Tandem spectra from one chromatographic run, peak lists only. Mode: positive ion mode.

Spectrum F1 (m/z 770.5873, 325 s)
msms:
  149.134: 4
  161.132: 4
  205.157: 4
  213.152: 6
  247.241: 4
  331.186: 6
  349.204: 19
  365.188: 4
  365.323: 5
  367.209: 19
  367.336: 96
  368.337: 6
  369.351: 100
  370.354: 18
  371.358: 18
  383.331: 38
  384.332: 17
  385.343: 10
  431.353: 41
  441.352: 4
  478.334: 6
  479.332: 6
  611.456: 4
  717.542: 48
  734.552: 4
  735.555: 75
  752.557: 10
  753.556: 28

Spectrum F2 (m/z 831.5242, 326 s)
msms:
  163.112: 4
  184.074: 17
  185.076: 3
  186.077: 3
  219.177: 13
  350.174: 10
  369.355: 4
  540.272: 4
  568.333: 8
  648.537: 7
  702.370: 3
  758.422: 2
  772.518: 8
  786.502: 100
  796.571: 7
  811.595: 8
  813.607: 84
  814.539: 3

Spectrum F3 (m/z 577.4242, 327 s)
msms:
  299.265: 3
  369.362: 4
  383.285: 2
  383.330: 100
  559.450: 4
  577.422: 88

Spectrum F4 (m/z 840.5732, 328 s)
msms:
  184.073: 10
  369.358: 1
  431.349: 2
  431.374: 1
  432.349: 3
  433.359: 2
  660.424: 1
  780.499: 1
  780.552: 4
  805.625: 1
  822.597: 29
  823.572: 1
  840.576: 100

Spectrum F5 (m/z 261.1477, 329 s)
msms:
  98.978: 100
  99.978: 16
  100.973: 21
  140.003: 6
  141.006: 13
  141.035: 13
  159.048: 20
  160.005: 81
  177.005: 7
  200.059: 45
  201.029: 56
  244.156: 25

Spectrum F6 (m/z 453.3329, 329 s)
msms:
  88.113: 2
  102.130: 1
  187.037: 27
  239.154: 1
  333.152: 2
  435.381: 9
  453.336: 100

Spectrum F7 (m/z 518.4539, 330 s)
msms:
  88.114: 29
  133.101: 1
  145.103: 2
  159.116: 3
  161.132: 2
  167.071: 2
  173.134: 1
  187.150: 1
  189.166: 1
  201.162: 2
  203.189: 1
  213.161: 1
  255.205: 2
  273.260: 1
  285.269: 2
  367.336: 48
  369.357: 2
  385.347: 32
  421.348: 2
  431.350: 14
  459.240: 1
  483.381: 3
  501.396: 4
  518.453: 100

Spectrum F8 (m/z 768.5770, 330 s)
msms:
  135.119: 1
  147.116: 2
  184.072: 2
  243.212: 2
  347.183: 3
  365.193: 4
  365.207: 2
  367.339: 13
  369.351: 59
  370.355: 1
  383.207: 3
  383.331: 36
  384.337: 4
  385.350: 1
  395.235: 2
  439.345: 1
  477.318: 4
  589.481: 5
  607.489: 2
  609.443: 2
  697.494: 1
  697.522: 1
  715.524: 3
  733.538: 17
  750.532: 3
  750.576: 1
  751.547: 15
  768.573: 100

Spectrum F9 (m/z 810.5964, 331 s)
msms:
  184.073: 15
  369.352: 2
  775.580: 2
  792.586: 57
  810.596: 100

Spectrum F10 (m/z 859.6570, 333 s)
msms:
  184.074: 9
  413.266: 24
  469.327: 3
  469.362: 3
  507.368: 1
  676.539: 1
  799.558: 1
  800.571: 1
  801.596: 1
  824.576: 1
  827.611: 1
  841.554: 2
  841.592: 1
  841.648: 1
  856.858: 1
  859.654: 100

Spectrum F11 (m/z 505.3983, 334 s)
msms:
  59.063: 50
  117.032: 3
  117.043: 2
  368.331: 6
  368.339: 10
  386.361: 6
  470.375: 30
  505.396: 100

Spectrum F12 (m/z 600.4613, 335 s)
msms:
  95.087: 2
  109.104: 2
  135.120: 3
  147.119: 5
  149.137: 3
  161.133: 1
  193.143: 2
  214.145: 1
  215.179: 2
  232.119: 1
  259.238: 6
  267.079: 2
  273.262: 5
  287.272: 2
  327.252: 3
  367.334: 5
  369.350: 43
  370.347: 5
  370.357: 3
  370.368: 3
  396.376: 3
  425.316: 3
  547.467: 9
  582.441: 7
  582.455: 4
  583.422: 4
  583.442: 12
  600.457: 100

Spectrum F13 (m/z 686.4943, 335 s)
msms:
  135.114: 3
  175.149: 3
  179.181: 2
  215.180: 3
  217.192: 3
  247.095: 4
  259.243: 3
  265.107: 2
  337.281: 2
  367.339: 5
  368.168: 4
  369.352: 100
  370.363: 8
  371.352: 5
  383.339: 2
  497.408: 2
  633.436: 6
  651.450: 9
  651.481: 6
  668.522: 4
  669.468: 3
  669.491: 5
  686.497: 51

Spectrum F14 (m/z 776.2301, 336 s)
msms:
  184.076: 3
  207.032: 2
  221.083: 2
  223.065: 5
  266.998: 3
  281.052: 11
  297.082: 7
  299.062: 3
  341.018: 11
  355.069: 33
  359.032: 2
  369.347: 1
  371.101: 29
  389.109: 2
  415.033: 3
  429.088: 14
  445.119: 21
  503.109: 14
  519.135: 3
  593.452: 7
  717.446: 8
  730.547: 3
  741.192: 14
  741.544: 1
  754.526: 1
  758.560: 2
  774.521: 2
  776.227: 100

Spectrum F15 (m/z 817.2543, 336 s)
msms:
  179.106: 15
  184.071: 39
  219.174: 44
  233.188: 10
  234.183: 10
  318.172: 6
  369.351: 22
  370.351: 5
  470.232: 8
  502.324: 7
  506.358: 11
  526.286: 6
  564.337: 15
  632.343: 8
  688.404: 12
  730.532: 87
  744.445: 7
  757.503: 9
  781.567: 13
  782.578: 9
  798.576: 5
  798.596: 12
  799.568: 25
  799.598: 100
  799.706: 5
  800.522: 35
  800.572: 5
  817.262: 90

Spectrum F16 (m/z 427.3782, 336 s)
msms:
  59.064: 2
  71.087: 5
  121.103: 3
  139.112: 29
  165.097: 16
  185.120: 100
  315.251: 80
  344.203: 23
  409.242: 13
  410.405: 13

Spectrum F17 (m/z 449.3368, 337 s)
msms:
  59.063: 59
  149.025: 3
  217.018: 2
  291.183: 3
  414.377: 4
  431.368: 12
  432.354: 4
  449.340: 100

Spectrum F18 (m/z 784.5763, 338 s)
msms:
  161.131: 1
  184.072: 9
  219.174: 4
  233.228: 1
  259.235: 1
  293.214: 1
  363.175: 1
  367.335: 8
  369.351: 22
  370.358: 1
  381.193: 3
  383.330: 6
  384.333: 1
  385.342: 1
  397.296: 1
  399.203: 1
  451.268: 2
  482.359: 2
  605.474: 12
  625.511: 1
  689.504: 1
  713.499: 1
  731.522: 2
  749.537: 7
  749.579: 1
  766.570: 15
  767.532: 6
  784.575: 100

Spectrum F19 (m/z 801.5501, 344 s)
msms:
  203.143: 7
  219.175: 100
  219.795: 2
  219.927: 2
  220.145: 5
  566.355: 3
  672.397: 2
  728.460: 9
  784.523: 40
  798.970: 4
  801.547: 55

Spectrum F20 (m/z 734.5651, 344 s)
msms:
  135.113: 1
  184.073: 5
  186.078: 1
  197.081: 1
  265.252: 2
  272.263: 3
  282.278: 4
  300.291: 1
  314.270: 1
  327.079: 1
  367.348: 3
  369.352: 7
  370.348: 2
  383.329: 29
  384.335: 17
  518.491: 2
  536.497: 3
  554.515: 23
  572.525: 48
  609.258: 2
  627.271: 2
  698.527: 3
  699.538: 2
  716.560: 3
  717.481: 2
  717.544: 8
  732.203: 1
  734.561: 100

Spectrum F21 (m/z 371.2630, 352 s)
msms:
  73.056: 1
  77.042: 1
  79.055: 1
  82.065: 2
  86.100: 2
  95.088: 1
  118.921: 6
  123.131: 1
  124.996: 2
  135.926: 1
  136.932: 6
  162.947: 26
  166.062: 2
  180.955: 13
  184.074: 1
  222.020: 4
  239.147: 4
  240.034: 2
  243.144: 1
  248.142: 2
  252.154: 4
  264.270: 20
  354.244: 2
  354.370: 8
  354.389: 4
  362.258: 35
  371.266: 100

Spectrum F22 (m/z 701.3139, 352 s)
msms:
  124.995: 8
  135.115: 10
  184.072: 100
  339.278: 12
  340.291: 12
  369.332: 32
  370.342: 17
  370.353: 22
  384.336: 4
  666.520: 41
  683.540: 12
  684.515: 26

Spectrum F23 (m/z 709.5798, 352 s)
msms:
  277.209: 1
  369.352: 1
  370.351: 1
  383.332: 1
  496.495: 1
  496.516: 1
  502.511: 1
  520.510: 1
  526.513: 13
  590.487: 1
  649.484: 1
  650.507: 25
  674.430: 1
  692.512: 2
  707.316: 1
  709.577: 100

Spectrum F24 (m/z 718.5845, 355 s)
msms:
  184.073: 89
  264.267: 3
  282.277: 6
  300.289: 5
  369.351: 17
  370.356: 3
  383.330: 19
  384.334: 23
  520.504: 9
  538.517: 58
  556.528: 100
  700.564: 19
  701.530: 3
  709.578: 3
  716.264: 3

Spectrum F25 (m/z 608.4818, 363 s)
msms:
  135.117: 4
  147.117: 5
  149.134: 4
  184.073: 5
  222.117: 6
  239.092: 9
  240.092: 5
  240.122: 19
  243.212: 6
  277.217: 8
  278.220: 5
  313.275: 15
  314.277: 7
  335.258: 7
  352.258: 3
  365.321: 3
  369.352: 62
  370.356: 13
  383.328: 34
  384.377: 3
  384.777: 5
  385.375: 4
  548.423: 15
  550.397: 5
  573.488: 39
  590.487: 100
  591.433: 11
  591.499: 49

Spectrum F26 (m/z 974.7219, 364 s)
msms:
  219.176: 1
  293.211: 2
  369.354: 1
  589.488: 2
  605.479: 2
  613.475: 1
  615.500: 1
  627.465: 1
  628.460: 1
  629.477: 3
  631.489: 2
  639.419: 1
  645.473: 1
  647.481: 1
  657.438: 2
  659.448: 1
  683.449: 2
  799.575: 1
  839.599: 2
  885.648: 1
  903.663: 6
  921.672: 13
  939.686: 12
  956.649: 1
  956.691: 2
  956.724: 1
  957.688: 2
  974.719: 100

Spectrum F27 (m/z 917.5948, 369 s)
msms:
  163.113: 2
  184.072: 3
  217.163: 2
  219.175: 16
  263.167: 3
  307.118: 2
  362.167: 2
  362.188: 3
  363.187: 2
  524.286: 2
  525.295: 2
  564.342: 10
  581.346: 4
  581.364: 1
  630.304: 3
  632.325: 2
  686.369: 1
  742.458: 4
  743.413: 1
  743.440: 9
  743.517: 1
  757.567: 4
  782.490: 1
  799.516: 38
  832.584: 2
  864.649: 6
  899.698: 2
  917.600: 100

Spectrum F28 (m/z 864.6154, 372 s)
msms:
  184.074: 10
  806.568: 100
  846.634: 3
  864.623: 29

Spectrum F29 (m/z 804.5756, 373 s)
msms:
  146.982: 4
  184.073: 22
  369.351: 11
  599.500: 8
  621.484: 94
  717.592: 7
  745.475: 100
  758.568: 16
  759.569: 13
  769.576: 4
  782.569: 16
  783.571: 25
  784.572: 16
  785.579: 6
  801.964: 4

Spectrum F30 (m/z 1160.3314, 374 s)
msms:
  184.073: 6
  478.324: 1
  597.480: 1
  621.481: 2
  717.589: 2
  718.596: 3
  719.602: 2
  720.567: 3
  721.470: 3
  721.559: 2
  745.482: 3
  758.567: 41
  759.573: 9
  760.578: 2
  769.054: 1
  769.558: 2
  770.571: 2
  780.548: 44
  781.551: 5
  782.566: 28
  783.570: 10
  784.581: 3
  785.582: 1
  804.549: 25
  805.540: 2
  806.567: 1
  1032.211: 1
  1160.335: 100

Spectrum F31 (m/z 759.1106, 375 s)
msms:
  86.098: 4
  125.001: 10
  184.074: 100
  184.962: 3
  185.076: 13
  496.339: 3
  756.132: 5
  757.132: 4

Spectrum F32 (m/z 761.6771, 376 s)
msms:
  125.001: 3
  184.074: 100
  185.077: 49
  186.078: 37
  187.081: 5
  758.563: 2
  759.129: 5

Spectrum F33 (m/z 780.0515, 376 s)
msms:
  184.074: 47
  185.077: 6
  758.570: 76
  759.572: 100
  760.577: 40

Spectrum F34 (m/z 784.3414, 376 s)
msms:
  125.000: 4
  184.074: 100
  185.077: 41
  186.078: 16
  782.055: 7

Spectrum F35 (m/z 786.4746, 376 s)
msms:
  184.073: 96
  185.077: 37
  186.078: 34
  187.082: 9
  369.352: 100
  383.206: 5
  733.541: 8
  751.542: 12
  758.561: 4
  769.543: 5
  783.579: 5
  784.566: 5

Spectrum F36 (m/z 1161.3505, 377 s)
msms:
  184.073: 9
  758.566: 56
  759.569: 9
  780.546: 6
  781.557: 5
  782.568: 100
  783.568: 10
  804.550: 2
  805.554: 3
  806.556: 3
  1161.339: 12

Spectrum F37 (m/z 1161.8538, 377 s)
msms:
  184.073: 11
  758.566: 63
  759.568: 33
  782.566: 100
  783.571: 56
  784.571: 3
  806.564: 4
  808.588: 3

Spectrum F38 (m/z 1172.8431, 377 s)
msms:
  184.073: 7
  597.477: 3
  621.462: 3
  758.566: 36
  759.559: 12
  759.595: 3
  760.577: 3
  780.085: 4
  780.554: 13
  781.546: 10
  782.565: 100
  782.641: 2
  783.564: 24
  784.562: 3
  793.577: 5
  796.589: 2
  804.542: 30
  805.552: 29
  805.629: 2
  806.552: 5
  808.594: 2
  1172.831: 42

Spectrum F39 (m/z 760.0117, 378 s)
msms:
  86.098: 4
  125.001: 9
  184.074: 100
  184.963: 3
  185.077: 36
  186.078: 2
  497.344: 3
  757.136: 11

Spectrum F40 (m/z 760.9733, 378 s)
msms:
  86.098: 3
  125.001: 6
  184.074: 100
  185.077: 50
  186.078: 25
  758.133: 10

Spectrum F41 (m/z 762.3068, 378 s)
msms:
  125.000: 3
  184.074: 100
  185.077: 43
  186.078: 41
  187.081: 10
  748.579: 6
  758.573: 9
  759.564: 6
  760.132: 5
  760.577: 7

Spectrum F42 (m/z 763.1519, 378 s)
msms:
  125.000: 4
  184.073: 100
  185.077: 45
  186.078: 50
  187.080: 19
  188.082: 3
  750.595: 6
  758.563: 12
  759.588: 9
  760.172: 9
  760.569: 9
  760.609: 5
  761.573: 7

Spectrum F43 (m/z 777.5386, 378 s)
msms:
  184.070: 1
  369.349: 1
  370.361: 1
  383.343: 1
  419.251: 1
  443.253: 1
  478.328: 8
  479.325: 1
  490.291: 1
  502.255: 1
  502.328: 13
  518.291: 1
  575.503: 6
  579.559: 1
  637.424: 2
  640.275: 1
  649.424: 5
  664.264: 3
  737.449: 3
  758.558: 4
  758.604: 1
  759.538: 1
  759.566: 1
  759.596: 1
  760.575: 2
  772.563: 1
  775.544: 1
  777.541: 100

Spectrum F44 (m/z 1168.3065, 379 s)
msms:
  184.074: 10
  758.570: 100
  759.571: 95
  760.576: 42
  761.580: 10
  782.570: 14
  783.571: 21
  784.580: 48
  785.586: 35
  786.589: 8
  808.584: 8
  809.588: 7
  1168.323: 44

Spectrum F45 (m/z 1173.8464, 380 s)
msms:
  184.073: 17
  745.480: 2
  747.576: 3
  758.564: 93
  759.569: 29
  760.573: 6
  780.551: 29
  781.549: 15
  782.567: 100
  783.572: 51
  784.578: 12
  804.547: 6
  805.555: 5
  806.559: 14
  807.570: 6
  808.583: 52
  809.587: 9
  830.568: 19
  831.542: 2
  831.574: 7
  832.585: 6
  1173.841: 60

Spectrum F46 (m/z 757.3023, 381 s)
msms:
  125.000: 4
  179.029: 2
  184.073: 100
  185.076: 10
  186.073: 2
  299.195: 2
  318.213: 4
  335.224: 3
  336.223: 3
  353.232: 3
  367.334: 8
  368.336: 13
  369.351: 40
  370.354: 45
  371.357: 4
  502.327: 5
  552.509: 3
  575.505: 5
  579.532: 3
  686.522: 2
  686.550: 4
  704.572: 18
  720.564: 2
  721.556: 3
  722.564: 13
  722.589: 3
  740.487: 2
  740.599: 2

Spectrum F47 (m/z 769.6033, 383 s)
msms:
  579.532: 12
  580.536: 100
  752.548: 8

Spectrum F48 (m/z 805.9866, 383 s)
msms:
  184.074: 67
  185.077: 5
  369.351: 2
  370.353: 3
  580.538: 4
  622.480: 3
  623.501: 5
  746.474: 3
  747.487: 5
  747.567: 2
  758.569: 4
  759.575: 3
  783.568: 4
  784.583: 90
  785.583: 100
  786.585: 24
  787.585: 2

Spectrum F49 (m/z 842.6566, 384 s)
msms:
  184.074: 12
  784.582: 100

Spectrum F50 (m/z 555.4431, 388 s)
msms:
  147.116: 5
  155.071: 2
  161.132: 3
  170.079: 8
  229.189: 4
  245.230: 2
  338.285: 2
  369.353: 100
  370.347: 4
  381.349: 2
  520.431: 2
  523.416: 7
  537.414: 5
  538.419: 13
  555.443: 27

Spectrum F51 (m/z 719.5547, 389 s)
msms:
  135.116: 3
  147.117: 3
  161.133: 3
  184.073: 100
  185.076: 16
  243.215: 3
  315.198: 3
  333.206: 4
  351.219: 12
  369.351: 64
  370.356: 4
  701.543: 4

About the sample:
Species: Rattus norvegicus
Run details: genotype: low capacity runner; treatment: ad libitum feeding; method: reversed phase LC-QTOF; feeding state: Fed; material: plasma; time: 52 weeks of diet
Data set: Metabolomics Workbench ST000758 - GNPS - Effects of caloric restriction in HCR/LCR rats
